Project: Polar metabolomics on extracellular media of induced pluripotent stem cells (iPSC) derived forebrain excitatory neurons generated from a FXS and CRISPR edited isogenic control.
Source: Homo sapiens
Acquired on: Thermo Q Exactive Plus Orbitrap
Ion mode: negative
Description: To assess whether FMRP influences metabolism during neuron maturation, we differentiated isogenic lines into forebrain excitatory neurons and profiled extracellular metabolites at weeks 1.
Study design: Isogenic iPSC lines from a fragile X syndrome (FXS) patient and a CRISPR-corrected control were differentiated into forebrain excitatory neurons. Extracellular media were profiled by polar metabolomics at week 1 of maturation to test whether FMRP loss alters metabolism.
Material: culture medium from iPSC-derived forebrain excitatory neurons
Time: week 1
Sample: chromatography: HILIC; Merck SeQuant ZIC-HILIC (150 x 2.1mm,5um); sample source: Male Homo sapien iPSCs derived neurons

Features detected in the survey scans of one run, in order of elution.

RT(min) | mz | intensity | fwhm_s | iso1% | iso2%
1.64 | 198.042 | 3.4e4 | 9 | - | -
1.64 | 178.081 | 3.4e4 | 7 | - | -
1.64 | 112.014 | 3.3e4 | 13 | - | -
1.66 | 157.086 | 4.3e4 | 15 | - | -
1.66 | 203.068 | 3.0e4 | 7 | - | -
1.71 | 139.006 | 5.4e4 | 20 | - | -
1.71 | 174.086 | 4.3e4 | 22 | - | -
1.71 | 242.116 | 3.2e4 | 4 | - | -
1.73 | 106.036 | 1.1e5 | 9 | - | -
1.73 | 76.987 | 9.1e4 | 12 | - | -
1.73 | 170.072 | 8.4e4 | 33 | - | -
1.73 | 148.070 | 7.5e4 | 26 | - | -
1.73 | 176.093 | 6.9e4 | 92 | - | -
1.73 | 190.081 | 6.5e4 | 39 | - | -
1.73 | 147.075 | 6.3e4 | 20 | - | -
1.73 | 124.059 | 6.2e4 | 22 | - | -
1.73 | 168.077 | 5.2e4 | 9 | - | -
1.73 | 221.068 | 4.7e4 | 4 | - | -
1.73 | 201.041 | 4.5e4 | 13 | - | -
1.73 | 142.061 | 4.4e4 | 7 | - | -
1.73 | 167.045 | 4.4e4 | 12 | - | -
1.73 | 94.037 | 4.3e4 | 17 | - | -
1.73 | 112.984 | 4.2e4 | 7 | - | -
1.73 | 178.025 | 3.6e4 | 13 | - | -
1.73 | 217.109 | 3.5e4 | 7 | - | -
1.73 | 251.069 | 3.3e4 | 4 | - | -
1.76 | 188.046 | 3.7e4 | 6 | - | -
1.78 | 121.029 | 1.7e5 | 15 | - | -
1.78 | 137.940 | 5.6e4 | 23 | - | -
1.81 | 197.058 | 6.7e4 | 35 | - | -
1.81 | 127.014 | 6.5e4 | 29 | - | -
1.81 | 206.068 | 5.8e4 | 23 | - | -
1.81 | 192.088 | 5.6e4 | 20 | - | -
1.81 | 144.043 | 4.7e4 | 10 | - | -
1.83 | 117.020 | 2.7e5 | 22 | - | -
1.83 | 146.046 | 1.2e5 | 15 | - | -
1.83 | 119.035 | 1.1e5 | 25 | - | -
1.83 | 72.992 | 6.8e4 | 57 | - | -
1.83 | 164.057 | 6.8e4 | 20 | - | -
1.83 | 84.044 | 6.4e4 | 42 | - | -
1.83 | 125.071 | 6.2e4 | 32 | - | -
1.83 | 123.038 | 6.0e4 | 22 | - | -
1.83 | 179.093 | 5.7e4 | 12 | - | -
1.83 | 211.081 | 5.5e4 | 15 | - | -
1.83 | 72.008 | 5.0e4 | 19 | - | -
1.83 | 88.039 | 4.2e4 | 6 | - | -
1.83 | 156.066 | 3.9e4 | 6 | - | -
1.83 | 153.041 | 3.6e4 | 7 | - | -
1.86 | 215.105 | 6.6e4 | 23 | - | -
1.86 | 186.067 | 5.6e4 | 35 | - | -
1.86 | 175.098 | 5.5e4 | 28 | - | -
1.86 | 208.062 | 5.2e4 | 22 | - | -
1.86 | 174.086 | 4.6e4 | 10 | - | -
1.86 | 110.071 | 4.5e4 | 15 | - | -
1.86 | 188.065 | 4.2e4 | 13 | - | -
1.86 | 279.164 | 3.8e4 | 9 | - | -
1.88 | 309.175 | 2.1e5 | 10 | 14 | -
1.88 | 353.201 | 1.1e5 | 8 | 15 | -
1.88 | 134.054 | 9.3e4 | 92 | - | -
1.88 | 106.036 | 8.6e4 | 9 | - | -
1.88 | 141.020 | 6.5e4 | 13 | - | -
1.88 | 175.025 | 5.7e4 | 25 | - | -
1.88 | 182.056 | 5.7e4 | 7 | - | -
1.88 | 174.030 | 5.7e4 | 16 | - | -
1.88 | 160.087 | 5.3e4 | 71 | - | -
1.88 | 143.070 | 5.2e4 | 10 | - | -
1.88 | 163.070 | 5.2e4 | 28 | - | -
1.88 | 397.227 | 4.9e4 | 7 | 17 | -
1.88 | 171.030 | 4.8e4 | 15 | - | -
1.88 | 236.078 | 3.2e4 | 3 | - | -
1.88 | 227.057 | 3.1e4 | 4 | - | -
1.88 | 350.126 | 5.4e4 | 9 | 16 | -
1.90 | 165.040 | 1.6e5 | 16 | - | -
1.90 | 155.045 | 7.2e4 | 68 | - | -
1.90 | 223.028 | 6.9e4 | 14 | - | -
1.90 | 216.052 | 6.0e4 | 25 | - | -
1.90 | 113.023 | 4.3e4 | 6 | - | -
1.90 | 165.030 | 4.2e4 | 6 | - | -
1.91 | 307.159 | 3.6e4 | 10 | - | -
1.91 | 249.149 | 3.3e4 | 12 | - | -
1.93 | 157.086 | 5.4e4 | 9 | - | -
1.93 | 103.998 | 3.6e4 | 9 | - | -
1.93 | 313.079 | 3.4e4 | 10 | - | -
1.95 | 249.186 | 1.0e5 | 11 | 12 | -
1.95 | 115.039 | 6.4e4 | 70 | - | -
1.95 | 136.998 | 6.2e4 | 9 | - | -
1.95 | 249.078 | 4.8e4 | 7 | - | -
1.95 | 256.095 | 4.3e4 | 10 | - | -
1.95 | 112.984 | 4.3e4 | 12 | - | -
1.95 | 139.006 | 3.9e4 | 6 | - | -
1.96 | 269.132 | 1.2e5 | 11 | - | -
1.96 | 447.135 | 5.0e4 | 9 | - | -
1.96 | 251.202 | 4.2e4 | 7 | - | -
1.96 | 437.241 | 3.7e4 | 6 | - | -
1.96 | 494.145 | 3.1e4 | 6 | - | -
1.98 | 241.217 | 1.5e5 | 9 | - | -
1.98 | 253.217 | 1.2e5 | 8 | - | -
1.98 | 295.228 | 7.8e4 | 8 | - | -
1.98 | 99.055 | 6.1e4 | 19 | - | -
1.98 | 353.049 | 6.0e4 | 6 | - | -
